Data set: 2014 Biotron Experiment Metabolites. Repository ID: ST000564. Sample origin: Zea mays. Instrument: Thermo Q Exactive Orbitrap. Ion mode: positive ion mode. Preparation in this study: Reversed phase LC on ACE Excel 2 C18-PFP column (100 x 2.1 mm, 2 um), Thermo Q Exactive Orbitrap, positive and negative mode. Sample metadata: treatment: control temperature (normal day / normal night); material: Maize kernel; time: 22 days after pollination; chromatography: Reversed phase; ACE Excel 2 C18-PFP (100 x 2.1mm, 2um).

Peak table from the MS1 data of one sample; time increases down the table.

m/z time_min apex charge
92.5241 0.37 8.7e4 -
115.0395 0.38 2.2e5 -
157.0863 0.39 1.2e5 -
96.0450 0.41 1.0e5 -
138.9862 0.41 1.7e5 -
157.0498 0.42 1.3e5 -
156.0423 0.43 2.5e5 -
88.5256 0.43 1.4e5 -
150.0143 0.46 7.0e5 -
157.9930 0.46 3.3e5 -
82.0271 0.46 3.0e5 -
112.0510 0.46 1.3e5 -
232.9283 0.46 9.0e4 -
104.5238 0.46 1.6e5 -
93.0161 0.46 1.3e5 -
79.5204 0.47 1.3e5 -
256.9082 0.49 9.4e4 -
112.0509 0.50 1.2e5 -
199.9967 0.51 9.0e4 -
187.9642 0.51 7.9e4 -
160.9727 0.52 7.7e4 -
141.9780 0.53 2.7e5 -
115.9705 0.53 1.3e5 -
126.9985 0.55 5.2e5 -
167.9772 0.56 2.7e5 -
114.9715 0.56 1.7e5 -
152.9977 0.56 1.4e5 -
79.5203 0.56 1.3e5 -
81.5213 0.57 3.2e5 -
154.9933 0.57 8.1e4 -
163.9650 0.58 1.4e5 -
125.0030 0.58 1.7e5 -
107.9510 0.58 1.1e5 -
200.9473 0.58 1.1e5 -
194.9438 0.58 1.0e5 -
172.9524 0.58 9.9e4 -
136.9534 0.59 1.3e6 1
83.0224 0.59 1.0e5 -
157.9741 0.59 1.6e5 -
142.0258 0.59 9.0e4 -
122.0198 0.60 6.9e5 -
135.9457 0.60 6.3e5 -
153.9561 0.60 4.6e5 -
98.9849 0.60 4.2e5 -
99.0039 0.60 4.1e5 -
144.9612 0.60 4.0e5 -
176.9805 0.60 1.7e5 -
140.9823 0.60 1.5e5 -
181.9509 0.60 1.5e5 -
113.0240 0.61 3.5e5 -
308.2180 0.62 1.5e5 -
161.9698 0.63 3.6e5 -
100.9995 0.63 2.6e5 -
160.1809 0.63 2.0e5 -
125.9616 0.63 1.9e5 -
117.9666 0.63 1.1e5 -
119.0099 0.63 1.1e5 -
204.9572 0.63 1.1e5 -
170.9733 0.63 8.5e4 -
163.9405 0.64 2.9e5 -
129.1388 0.64 1.5e5 -
97.0083 0.64 1.0e5 -
118.9623 0.64 1.0e5 -
179.9906 0.65 1.5e5 -
235.9519 0.65 1.5e5 -
91.5431 0.65 1.4e5 -
225.9961 0.65 1.4e5 -
101.0256 0.65 1.2e5 -
174.9853 0.65 1.1e5 -
268.9605 0.65 1.0e5 -
106.9925 0.65 1.0e5 -
153.0548 0.65 8.0e4 -
184.9697 0.65 5.5e5 1
118.0354 0.65 4.6e5 -
190.9792 0.65 2.8e5 -
207.9858 0.65 2.8e5 -
94.0457 0.65 2.8e5 -
154.9802 0.65 1.8e5 -
249.9259 0.65 1.6e5 -
102.0226 0.65 1.5e5 -
208.9549 0.65 1.2e5 -
160.9933 0.65 1.2e5 -
134.9872 0.65 1.1e5 -
244.9468 0.65 1.1e5 -
172.0092 0.65 9.4e4 -
261.0047 0.65 9.0e4 -
285.9389 0.65 8.3e4 -
198.0012 0.65 8.3e4 -
131.0454 0.65 8.2e4 -
152.0097 0.66 1.0e6 1
200.9730 0.66 8.3e5 1
155.0304 0.66 8.1e5 -
114.0040 0.66 7.7e5 -
147.0254 0.66 7.2e5 -
260.0101 0.66 6.9e5 1
144.9476 0.66 6.3e5 -
192.9844 0.66 6.3e5 1
157.0149 0.66 5.7e5 1
142.0352 0.66 4.8e5 -
147.0141 0.66 4.8e5 1
